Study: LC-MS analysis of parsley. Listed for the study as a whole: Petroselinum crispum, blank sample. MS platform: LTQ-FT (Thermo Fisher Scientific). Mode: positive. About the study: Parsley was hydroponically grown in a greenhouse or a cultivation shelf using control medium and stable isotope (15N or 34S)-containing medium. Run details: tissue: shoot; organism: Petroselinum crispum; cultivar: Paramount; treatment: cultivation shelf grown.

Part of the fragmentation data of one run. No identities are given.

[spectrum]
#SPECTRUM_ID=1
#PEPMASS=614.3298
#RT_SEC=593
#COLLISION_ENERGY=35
Product m/z & I \\
214.9098 & 104 \\
498.9554 & 42 \\
499.8621 & 83 \\
501.0391 & 66 \\
540.8544 & 45 \\
556.9989 & 117 \\
567.8944 & 1000 \\
569.0308 & 187 \\
584.5359 & 147 \\
585.3975 & 464 \\
586.3641 & 75 \\
587.0988 & 69 \\

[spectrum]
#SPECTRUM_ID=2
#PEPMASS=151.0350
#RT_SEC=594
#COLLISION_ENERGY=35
Product m/z & I \\
109.9262 & 1000 \\
127.8123 & 55 \\

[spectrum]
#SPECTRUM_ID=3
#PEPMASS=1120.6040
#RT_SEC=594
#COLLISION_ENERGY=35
Product m/z & I \\
647.0150 & 496 \\
658.7531 & 411 \\
660.4750 & 84 \\
688.1513 & 254 \\
901.1538 & 168 \\
901.8358 & 91 \\
907.9751 & 120 \\
956.7079 & 74 \\
990.4890 & 529 \\
1003.6086 & 1000 \\
1004.5580 & 391 \\
1005.9293 & 339 \\
1046.8110 & 357 \\

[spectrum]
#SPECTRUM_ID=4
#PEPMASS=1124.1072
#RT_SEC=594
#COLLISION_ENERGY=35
Product m/z & I \\
695.9771 & 565 \\
798.7920 & 1000 \\
839.5807 & 189 \\
879.4324 & 534 \\
885.9025 & 944 \\
893.8748 & 668 \\
900.8167 & 766 \\
969.8218 & 621 \\
990.5057 & 578 \\
991.4531 & 491 \\
1016.0659 & 879 \\
1049.4773 & 927 \\
1077.9954 & 702 \\

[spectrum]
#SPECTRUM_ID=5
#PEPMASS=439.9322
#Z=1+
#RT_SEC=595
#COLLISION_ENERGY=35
Product m/z & I \\
199.0554 & 142 \\
308.9005 & 98 \\
309.9228 & 125 \\
310.9753 & 131 \\
323.3187 & 138 \\
324.9878 & 1000 \\
326.0090 & 750 \\
327.1021 & 329 \\
342.9766 & 300 \\
343.8724 & 216 \\
344.9227 & 178 \\
368.6576 & 79 \\
385.0011 & 119 \\
393.0925 & 315 \\
394.0289 & 209 \\
395.8485 & 129 \\
409.9303 & 76 \\
411.2885 & 196 \\
412.0826 & 87 \\
418.9571 & 86 \\
421.1436 & 90 \\
422.0437 & 82 \\

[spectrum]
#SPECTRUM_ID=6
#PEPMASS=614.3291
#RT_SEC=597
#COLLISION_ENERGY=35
Product m/z & I \\
214.9192 & 118 \\
469.0128 & 42 \\
499.3298 & 50 \\
500.0981 & 136 \\
501.0508 & 41 \\
539.8988 & 42 \\
556.8572 & 106 \\
557.8975 & 46 \\
567.9191 & 1000 \\
569.0295 & 192 \\
572.9880 & 48 \\
584.1327 & 54 \\
585.3370 & 487 \\
586.6619 & 130 \\

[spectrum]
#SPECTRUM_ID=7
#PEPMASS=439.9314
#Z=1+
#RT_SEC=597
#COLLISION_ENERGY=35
Product m/z & I \\
198.8414 & 94 \\
310.0670 & 283 \\
310.9955 & 148 \\
325.0744 & 683 \\
326.0069 & 1000 \\
326.9579 & 493 \\
328.9546 & 63 \\
342.8181 & 232 \\
343.8886 & 378 \\
344.8571 & 98 \\
364.9173 & 116 \\
369.0688 & 85 \\
380.3354 & 75 \\
381.2621 & 76 \\
392.0941 & 79 \\
393.1720 & 195 \\
393.9962 & 205 \\
396.0972 & 103 \\
410.9739 & 124 \\
412.9326 & 132 \\
419.0807 & 75 \\
421.0788 & 164 \\

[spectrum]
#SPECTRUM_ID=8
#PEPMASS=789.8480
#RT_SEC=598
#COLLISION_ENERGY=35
Product m/z & I \\
558.9380 & 108 \\
640.8366 & 72 \\
672.1846 & 65 \\
673.7653 & 684 \\
674.8025 & 500 \\
675.8880 & 1000 \\
716.8492 & 48 \\

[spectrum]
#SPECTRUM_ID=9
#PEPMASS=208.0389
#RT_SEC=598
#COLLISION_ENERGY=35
Product m/z & I \\
92.9266 & 161 \\
98.8846 & 172 \\
138.1214 & 154 \\
161.0982 & 469 \\
163.9751 & 1000 \\
167.1186 & 954 \\
180.0688 & 299 \\
182.7990 & 88 \\
198.9438 & 72 \\

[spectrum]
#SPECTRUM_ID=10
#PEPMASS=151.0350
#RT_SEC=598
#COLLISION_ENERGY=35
Product m/z & I \\
109.8935 & 1000 \\
127.8956 & 60 \\

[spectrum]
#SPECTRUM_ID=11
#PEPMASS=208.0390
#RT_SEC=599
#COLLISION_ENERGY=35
Product m/z & I \\
152.0297 & 662 \\
154.9762 & 169 \\
162.1855 & 542 \\
163.9541 & 1000 \\
167.1757 & 885 \\
180.1666 & 372 \\
202.8551 & 201 \\

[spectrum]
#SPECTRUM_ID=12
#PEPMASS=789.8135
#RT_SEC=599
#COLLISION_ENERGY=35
Product m/z & I \\
562.1407 & 62 \\
672.7164 & 99 \\
673.8466 & 583 \\
674.8835 & 513 \\
675.9261 & 1000 \\
732.8757 & 54 \\
743.1429 & 59 \\
743.9611 & 45 \\
766.3773 & 61 \\

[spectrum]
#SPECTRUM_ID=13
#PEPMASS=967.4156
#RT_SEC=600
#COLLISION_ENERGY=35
Product m/z & I \\
540.8162 & 142 \\
720.8506 & 184 \\
722.8513 & 126 \\
738.8990 & 130 \\
770.7261 & 167 \\
822.8866 & 130 \\
828.6168 & 140 \\
850.8243 & 708 \\
852.5909 & 1000 \\
853.7129 & 286 \\
870.1710 & 221 \\
872.2560 & 210 \\
882.5007 & 123 \\
899.0917 & 259 \\
900.7377 & 301 \\
901.9261 & 305 \\
915.6503 & 268 \\
916.9092 & 295 \\
918.7205 & 138 \\
920.7834 & 135 \\
938.9771 & 140 \\
943.6176 & 209 \\

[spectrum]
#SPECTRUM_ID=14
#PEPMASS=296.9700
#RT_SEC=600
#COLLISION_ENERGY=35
Product m/z & I \\
182.9265 & 1000 \\
200.9024 & 194 \\

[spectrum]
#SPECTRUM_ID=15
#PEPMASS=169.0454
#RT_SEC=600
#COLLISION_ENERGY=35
Product m/z & I \\
127.9510 & 1000 \\
145.9130 & 72 \\

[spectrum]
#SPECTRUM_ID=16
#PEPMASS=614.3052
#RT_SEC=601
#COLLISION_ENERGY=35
Product m/z & I \\
214.9100 & 131 \\
458.9537 & 47 \\
459.8550 & 41 \\
468.9404 & 83 \\
484.3258 & 51 \\
498.7535 & 77 \\
500.0140 & 193 \\
500.9946 & 111 \\
518.8635 & 41 \\
540.0074 & 43 \\
540.9059 & 78 \\
556.8040 & 141 \\
557.8219 & 58 \\
567.2646 & 47 \\
567.9075 & 1000 \\
568.9809 & 160 \\
572.7277 & 48 \\
584.4694 & 99 \\
585.5172 & 381 \\
586.6832 & 93 \\

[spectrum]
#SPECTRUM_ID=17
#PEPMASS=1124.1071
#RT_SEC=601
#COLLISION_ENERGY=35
Product m/z & I \\
589.6700 & 351 \\
604.8710 & 187 \\
641.7443 & 87 \\
657.1241 & 155 \\
667.1793 & 165 \\
864.6521 & 190 \\
916.4069 & 309 \\
932.7533 & 403 \\
937.8878 & 112 \\
979.0150 & 454 \\
990.9993 & 386 \\
993.5669 & 700 \\
994.6865 & 1000 \\
1012.6908 & 179 \\
1100.2065 & 387 \\
1105.2781 & 380 \\
1114.4780 & 868 \\

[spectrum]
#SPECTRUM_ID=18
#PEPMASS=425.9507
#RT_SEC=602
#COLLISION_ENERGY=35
Product m/z & I \\
312.8440 & 384 \\
330.0485 & 57 \\
384.1160 & 214 \\
384.9436 & 1000 \\

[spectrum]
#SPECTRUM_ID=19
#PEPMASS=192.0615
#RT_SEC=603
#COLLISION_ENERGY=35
Product m/z & I \\
122.1338 & 173 \\
135.9031 & 667 \\
138.0703 & 42 \\
144.9287 & 232 \\
146.0776 & 131 \\
148.1476 & 412 \\
150.9020 & 1000 \\
163.9020 & 269 \\
167.0598 & 79 \\
169.0890 & 160 \\
172.8782 & 59 \\
173.8593 & 161 \\
176.0936 & 91 \\

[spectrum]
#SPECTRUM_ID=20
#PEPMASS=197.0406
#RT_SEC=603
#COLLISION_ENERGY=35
Product m/z & I \\
84.8840 & 173 \\
139.0516 & 74 \\
150.9622 & 363 \\
152.9304 & 134 \\
154.9088 & 124 \\
156.0199 & 1000 \\
168.9370 & 74 \\
173.9294 & 242 \\
178.9087 & 204 \\
185.8893 & 76 \\

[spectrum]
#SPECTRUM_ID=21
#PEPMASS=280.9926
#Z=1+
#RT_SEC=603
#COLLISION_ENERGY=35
Product m/z & I \\
180.0606 & 165 \\
181.0691 & 53 \\
188.9640 & 50 \\
226.9398 & 46 \\
236.0833 & 146 \\
236.9816 & 205 \\
238.8535 & 215 \\
241.1648 & 215 \\
242.0555 & 1000 \\
254.7122 & 133 \\
259.7717 & 103 \\
261.9991 & 130 \\
265.0588 & 238 \\
273.0268 & 59 \\
274.0334 & 42 \\

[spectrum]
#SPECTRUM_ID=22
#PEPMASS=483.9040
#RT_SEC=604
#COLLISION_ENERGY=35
Product m/z & I \\
329.9113 & 50 \\
339.0627 & 54 \\
352.9183 & 136 \\
353.9883 & 370 \\
355.0029 & 180 \\
368.0328 & 80 \\
368.9864 & 804 \\
369.9557 & 1000 \\
370.9563 & 409 \\
371.9447 & 204 \\
373.0067 & 91 \\
385.8794 & 55 \\
386.8493 & 356 \\
387.8762 & 314 \\
388.8637 & 169 \\
409.1755 & 48 \\
437.2718 & 75 \\
455.1800 & 55 \\
456.0928 & 111 \\

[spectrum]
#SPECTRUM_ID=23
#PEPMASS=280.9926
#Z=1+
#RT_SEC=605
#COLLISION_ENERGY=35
Product m/z & I \\
239.9574 & 1000 \\
257.1540 & 59 \\
263.1127 & 41 \\

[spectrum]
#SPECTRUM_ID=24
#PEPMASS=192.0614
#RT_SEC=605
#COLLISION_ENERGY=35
Product m/z & I \\
72.0194 & 75 \\
84.9200 & 140 \\
93.1099 & 166 \\
145.1811 & 57 \\
145.9947 & 281 \\
147.8414 & 791 \\
151.0151 & 1000 \\
156.1325 & 86 \\
164.1177 & 976 \\
164.9069 & 288 \\
169.1165 & 296 \\
173.8913 & 999 \\
189.1496 & 98 \\

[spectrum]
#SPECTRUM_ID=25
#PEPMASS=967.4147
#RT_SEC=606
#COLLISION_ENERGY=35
Product m/z & I \\
529.8436 & 162 \\
544.9709 & 50 \\
608.7805 & 204 \\
641.8591 & 456 \\
645.6342 & 357 \\
656.9515 & 804 \\
821.9579 & 254 \\
822.6163 & 216 \\
845.3470 & 174 \\
851.0973 & 209 \\
852.7585 & 571 \\
853.8764 & 1000 \\
855.9998 & 112 \\
871.5684 & 495 \\
876.0225 & 680 \\
899.6863 & 857 \\
901.7363 & 178 \\
911.8851 & 261 \\
917.2805 & 230 \\
920.8184 & 267 \\
929.8876 & 178 \\
938.9243 & 198 \\

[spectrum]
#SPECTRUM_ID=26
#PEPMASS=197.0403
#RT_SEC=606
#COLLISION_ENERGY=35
Product m/z & I \\
84.9510 & 74 \\
151.0853 & 78 \\
152.9702 & 160 \\
154.9354 & 122 \\
155.9899 & 1000 \\
170.9476 & 54 \\
173.9802 & 261 \\
178.9822 & 114 \\

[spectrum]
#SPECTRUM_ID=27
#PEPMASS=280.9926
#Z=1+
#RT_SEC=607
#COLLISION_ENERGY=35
Product m/z & I \\
239.7860 & 1000 \\

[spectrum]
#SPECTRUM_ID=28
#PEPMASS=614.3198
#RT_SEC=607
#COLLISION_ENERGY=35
Product m/z & I \\
458.9509 & 64 \\
499.8395 & 46 \\
500.9826 & 41 \\
556.9598 & 61 \\
567.9164 & 1000 \\
569.0015 & 327 \\
583.7349 & 62 \\
584.8499 & 170 \\
585.6703 & 253 \\
595.9985 & 67 \\

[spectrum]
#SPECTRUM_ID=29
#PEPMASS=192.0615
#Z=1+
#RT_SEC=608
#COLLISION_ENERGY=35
Product m/z & I \\
109.9237 & 111 \\
120.1537 & 52 \\
136.0855 & 301 \\
145.1667 & 62 \\
146.0633 & 357 \\
148.0744 & 225 \\
150.9294 & 1000 \\
160.0448 & 247 \\
163.1457 & 96 \\
164.1019 & 542 \\
171.0496 & 758 \\
171.9574 & 123 \\
174.1594 & 361 \\
176.9817 & 68 \\
180.8727 & 127 \\
183.1313 & 384 \\
188.9065 & 127 \\

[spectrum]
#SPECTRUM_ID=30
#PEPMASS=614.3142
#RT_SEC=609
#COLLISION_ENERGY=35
Product m/z & I \\
458.0500 & 84 \\
458.9729 & 48 \\
499.5304 & 86 \\
500.2822 & 44 \\
501.1555 & 54 \\
518.7062 & 65 \\
566.9678 & 88 \\
567.9098 & 1000 \\
568.9756 & 214 \\
571.0198 & 48 \\
584.5054 & 59 \\
585.1812 & 382 \\
586.4843 & 258 \\
595.9649 & 146 \\

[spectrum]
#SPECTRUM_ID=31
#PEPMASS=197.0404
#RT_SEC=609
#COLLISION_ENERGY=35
Product m/z & I \\
84.8969 & 284 \\
139.0638 & 66 \\
150.8730 & 165 \\
152.9737 & 274 \\
154.0812 & 76 \\
154.8757 & 159 \\
156.0003 & 1000 \\
169.0289 & 226 \\
178.9169 & 342 \\

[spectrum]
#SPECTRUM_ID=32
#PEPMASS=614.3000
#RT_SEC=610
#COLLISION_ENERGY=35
Product m/z & I \\
214.9128 & 47 \\
444.9674 & 68 \\
458.9752 & 85 \\
468.9974 & 48 \\
499.0960 & 62 \\
500.1841 & 65 \\
500.9632 & 97 \\
541.1313 & 54 \\
567.8865 & 1000 \\
568.9961 & 115 \\
585.2883 & 370 \\
585.9639 & 113 \\
586.8442 & 147 \\
591.4503 & 123 \\

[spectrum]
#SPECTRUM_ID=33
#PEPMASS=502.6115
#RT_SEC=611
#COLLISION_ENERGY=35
Product m/z & I \\
246.7444 & 120 \\
345.0345 & 601 \\
373.2892 & 131 \\
389.0774 & 559 \\
389.6985 & 129 \\
404.7996 & 312 \\
415.0569 & 132 \\
416.0003 & 158 \\
429.2173 & 159 \\
440.9749 & 183 \\
443.0348 & 619 \\
443.9844 & 153 \\
456.1591 & 535 \\
456.8881 & 1000 \\
458.1660 & 273 \\
458.9604 & 134 \\
473.9463 & 265 \\
474.9079 & 206 \\
479.5420 & 127 \\
484.1911 & 338 \\
484.9694 & 165 \\
493.7703 & 464 \\

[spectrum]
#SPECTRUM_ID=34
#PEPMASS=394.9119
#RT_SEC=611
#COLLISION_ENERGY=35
Product m/z & I \\
198.8886 & 149 \\
221.2090 & 130 \\
248.0795 & 187 \\
267.0608 & 137 \\
279.3087 & 334 \\
280.3101 & 255 \\
281.1758 & 619 \\
283.1941 & 116 \\
298.9706 & 166 \\
319.1225 & 130 \\
335.7368 & 175 \\
349.1667 & 692 \\
350.7502 & 1000 \\
353.1989 & 373 \\
354.1885 & 484 \\
357.0802 & 122 \\
359.1250 & 145 \\
371.6575 & 278 \\
374.0920 & 125 \\
376.0068 & 334 \\
377.1411 & 719 \\
380.7509 & 179 \\

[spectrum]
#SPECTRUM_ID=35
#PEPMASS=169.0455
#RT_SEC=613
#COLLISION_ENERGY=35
Product m/z & I \\
127.9338 & 1000 \\

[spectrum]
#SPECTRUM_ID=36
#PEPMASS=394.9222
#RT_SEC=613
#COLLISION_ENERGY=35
Product m/z & I \\
200.9858 & 72 \\
238.8751 & 108 \\
275.3144 & 53 \\
278.2292 & 76 \\
296.2326 & 76 \\
317.3341 & 80 \\
319.2231 & 75 \\
340.2231 & 275 \\
341.3599 & 51 \\
348.0447 & 47 \\
349.9061 & 99 \\
350.7495 & 1000 \\
352.9482 & 209 \\
353.9534 & 288 \\
358.2332 & 262 \\
367.1854 & 124 \\
368.2187 & 109 \\
371.4200 & 159 \\
374.7259 & 67 \\
375.8146 & 129 \\
377.4115 & 151 \\
385.9221 & 76 \\

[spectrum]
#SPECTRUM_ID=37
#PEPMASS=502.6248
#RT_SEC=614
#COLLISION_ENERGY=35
Product m/z & I \\
281.0030 & 269 \\
313.1273 & 157 \\
343.8611 & 155 \\
353.7576 & 125 \\
373.9149 & 191 \\
386.0238 & 118 \\
387.0135 & 351 \\
388.1089 & 331 \\
389.2416 & 1000 \\
404.4014 & 287 \\
405.4829 & 199 \\
442.8846 & 383 \\
445.2984 & 376 \\
446.9778 & 192 \\
455.9059 & 923 \\
456.9290 & 620 \\
459.1252 & 127 \\
473.3660 & 165 \\
474.9182 & 634 \\
485.2286 & 462 \\
493.1799 & 265 \\
498.2962 & 443 \\

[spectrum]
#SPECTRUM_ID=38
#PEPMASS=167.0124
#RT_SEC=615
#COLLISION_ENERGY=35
Product m/z & I \\
125.8593 & 1000 \\

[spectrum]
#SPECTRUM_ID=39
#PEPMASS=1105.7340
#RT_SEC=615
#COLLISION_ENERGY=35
Product m/z & I \\
990.0017 & 1000 \\

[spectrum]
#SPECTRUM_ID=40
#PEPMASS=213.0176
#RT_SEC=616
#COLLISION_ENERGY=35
Product m/z & I \\
87.9506 & 40 \\
127.0353 & 65 \\
166.9890 & 1000 \\
168.8864 & 91 \\
169.9603 & 41 \\
183.1828 & 108 \\
184.7970 & 135 \\
189.8521 & 70 \\
192.1196 & 118 \\
195.0553 & 411 \\

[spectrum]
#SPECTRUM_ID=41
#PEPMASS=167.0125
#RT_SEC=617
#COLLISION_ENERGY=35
Product m/z & I \\
125.8927 & 1000 \\

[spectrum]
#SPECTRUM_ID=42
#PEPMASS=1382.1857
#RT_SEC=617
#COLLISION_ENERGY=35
Product m/z & I \\
881.0297 & 1000 \\
1145.6931 & 577 \\

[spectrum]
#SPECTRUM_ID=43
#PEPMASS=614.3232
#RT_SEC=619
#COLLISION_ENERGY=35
Product m/z & I \\
215.0187 & 71 \\
216.0253 & 42 \\
284.2796 & 71 \\
288.3505 & 181 \\
388.9527 & 90 \\
498.9864 & 259 \\
501.1532 & 154 \\
540.2454 & 211 \\
557.4715 & 258 \\
558.7295 & 43 \\
568.0936 & 666 \\
569.0246 & 188 \\
573.2820 & 112 \\
578.8203 & 193 \\
584.0375 & 207 \\
590.8515 & 379 \\
592.0085 & 320 \\
594.0096 & 1000 \\
596.2779 & 61 \\
598.0991 & 57 \\
599.2574 & 400 \\
601.5557 & 329 \\

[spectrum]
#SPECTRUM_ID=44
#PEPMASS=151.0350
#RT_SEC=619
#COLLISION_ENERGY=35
Product m/z & I \\
109.8940 & 1000 \\
127.8672 & 54 \\

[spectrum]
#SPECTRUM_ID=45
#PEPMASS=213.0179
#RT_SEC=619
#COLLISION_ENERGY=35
Product m/z & I \\
69.0341 & 54 \\
87.9799 & 84 \\
110.1327 & 57 \\
127.0366 & 75 \\
148.9497 & 48 \\
166.9291 & 1000 \\
168.9453 & 73 \\
169.7909 & 56 \\
172.0511 & 469 \\
177.2033 & 50 \\
183.0602 & 126 \\
185.0567 & 67 \\
194.9670 & 489 \\

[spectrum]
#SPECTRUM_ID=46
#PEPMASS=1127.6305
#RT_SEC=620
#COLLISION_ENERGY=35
Product m/z & I \\
1017.3232 & 656 \\
1081.7943 & 469 \\
1090.5120 & 1000 \\

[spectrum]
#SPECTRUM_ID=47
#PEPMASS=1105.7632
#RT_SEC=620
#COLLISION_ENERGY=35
Product m/z & I \\
1090.5474 & 1000 \\

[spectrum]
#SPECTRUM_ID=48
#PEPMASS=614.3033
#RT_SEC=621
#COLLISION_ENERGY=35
Product m/z & I \\
351.8062 & 247 \\
371.1223 & 242 \\
461.0599 & 294 \\
492.1718 & 577 \\
500.8983 & 77 \\
555.1362 & 626 \\
567.4147 & 88 \\
568.1194 & 740 \\
569.1163 & 232 \\
574.0145 & 793 \\
580.2465 & 507 \\
581.4120 & 897 \\
585.8786 & 215 \\
586.8560 & 291 \\
587.5958 & 714 \\
591.9540 & 370 \\
599.0440 & 353 \\
600.5399 & 1000 \\
602.4734 & 508 \\
604.5961 & 469 \\
606.3337 & 785 \\

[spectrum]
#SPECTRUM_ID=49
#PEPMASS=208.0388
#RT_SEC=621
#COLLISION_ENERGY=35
Product m/z & I \\
84.0656 & 64 \\
88.9877 & 116 \\
133.0311 & 114 \\
135.0746 & 68 \\
137.9604 & 408 \\
143.8532 & 43 \\
146.0937 & 175 \\
151.0856 & 149 \\
152.0673 & 349 \\
161.1196 & 66 \\
162.0495 & 233 \\
166.8650 & 1000 \\
180.1626 & 103 \\
185.0161 & 217 \\
187.1165 & 135 \\
187.7925 & 122 \\
189.8263 & 599 \\
195.9522 & 60 \\
199.1436 & 171 \\
202.8009 & 145 \\

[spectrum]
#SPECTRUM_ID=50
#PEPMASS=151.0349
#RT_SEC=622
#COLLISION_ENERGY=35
Product m/z & I \\
109.9221 & 1000 \\
127.8236 & 57 \\

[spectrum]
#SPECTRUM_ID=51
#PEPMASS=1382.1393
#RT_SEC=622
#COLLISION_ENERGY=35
Product m/z & I \\
1335.3068 & 1000 \\

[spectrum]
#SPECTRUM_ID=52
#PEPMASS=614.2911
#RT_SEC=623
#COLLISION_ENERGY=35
Product m/z & I \\
197.1298 & 79 \\
297.9397 & 162 \\
378.1428 & 361 \\
399.3884 & 105 \\
499.3694 & 75 \\
506.8864 & 81 \\
523.1406 & 146 \\
536.2536 & 198 \\
550.4522 & 355 \\
567.8699 & 611 \\
569.0035 & 265 \\
583.4161 & 631 \\
592.2819 & 435 \\
596.0606 & 606 \\
598.8223 & 889 \\
604.9377 & 150 \\
606.1108 & 515 \\
607.6454 & 1000 \\
610.1657 & 660 \\
611.0516 & 242 \\

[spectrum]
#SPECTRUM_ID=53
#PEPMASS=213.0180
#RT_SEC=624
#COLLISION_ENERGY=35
Product m/z & I \\
69.0250 & 85 \\
83.0791 & 43 \\
127.0439 & 329 \\
135.0067 & 42 \\
149.1090 & 45 \\
153.1335 & 49 \\
154.8874 & 117 \\
156.0845 & 57 \\
157.1034 & 136 \\
159.1471 & 47 \\
165.1877 & 52 \\
168.1152 & 60 \\
169.1412 & 62 \\
176.9282 & 193 \\
183.0497 & 239 \\
186.0742 & 49 \\
188.8560 & 65 \\
189.9017 & 65 \\
195.0379 & 1000 \\
196.1732 & 42 \\
201.1181 & 76 \\
204.0210 & 224 \\

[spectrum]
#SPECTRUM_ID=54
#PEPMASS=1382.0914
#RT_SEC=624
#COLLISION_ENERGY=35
Product m/z & I \\
1360.9207 & 1000 \\

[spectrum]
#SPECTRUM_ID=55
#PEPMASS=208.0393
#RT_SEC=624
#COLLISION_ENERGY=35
Product m/z & I \\
89.0954 & 87 \\
119.0282 & 41 \\
133.0240 & 49 \\
133.9938 & 113 \\
137.9238 & 135 \\
143.9429 & 55 \\
151.0573 & 96 \\
152.0469 & 217 \\
162.0092 & 102 \\
166.8359 & 1000 \\
180.1328 & 91 \\
185.0110 & 276 \\
186.9019 & 83 \\
189.9902 & 199 \\
190.9756 & 95 \\
193.1028 & 42 \\
199.1780 & 184 \\

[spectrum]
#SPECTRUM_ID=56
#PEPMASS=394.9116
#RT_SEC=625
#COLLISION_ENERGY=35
Product m/z & I \\
241.2575 & 179 \\
248.2198 & 284 \\
249.0546 & 219 \\
250.2210 & 260 \\
285.0447 & 348 \\
290.3000 & 343 \\
319.3986 & 174 \\
340.0480 & 316 \\
340.7051 & 263 \\
349.1444 & 780 \\
353.3156 & 766 \\
354.0534 & 485 \\
358.0169 & 380 \\
365.0337 & 162 \\
370.6995 & 140 \\
371.7518 & 172 \\
376.9958 & 212 \\
377.9702 & 288 \\
380.2801 & 1000 \\
384.9607 & 411 \\
386.0849 & 401 \\
386.7307 & 398 \\

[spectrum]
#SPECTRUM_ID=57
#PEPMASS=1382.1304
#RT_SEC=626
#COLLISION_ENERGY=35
Product m/z & I \\
1365.3167 & 1000 \\

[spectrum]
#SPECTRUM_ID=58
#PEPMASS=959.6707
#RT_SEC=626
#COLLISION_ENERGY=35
Product m/z & I \\
936.7783 & 1000 \\
938.0057 & 809 \\
944.3098 & 618 \\

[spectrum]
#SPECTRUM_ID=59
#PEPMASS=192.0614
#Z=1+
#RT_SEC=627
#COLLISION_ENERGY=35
Product m/z & I \\
118.9574 & 54 \\
145.9355 & 89 \\
148.0569 & 48 \\
149.8574 & 681 \\
150.9698 & 1000 \\
164.0941 & 83 \\
168.8553 & 65 \\
173.9794 & 158 \\
177.0086 & 221 \\

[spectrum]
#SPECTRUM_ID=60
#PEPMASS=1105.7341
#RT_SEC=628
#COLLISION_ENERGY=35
Product m/z & I \\
1088.3433 & 1000 \\
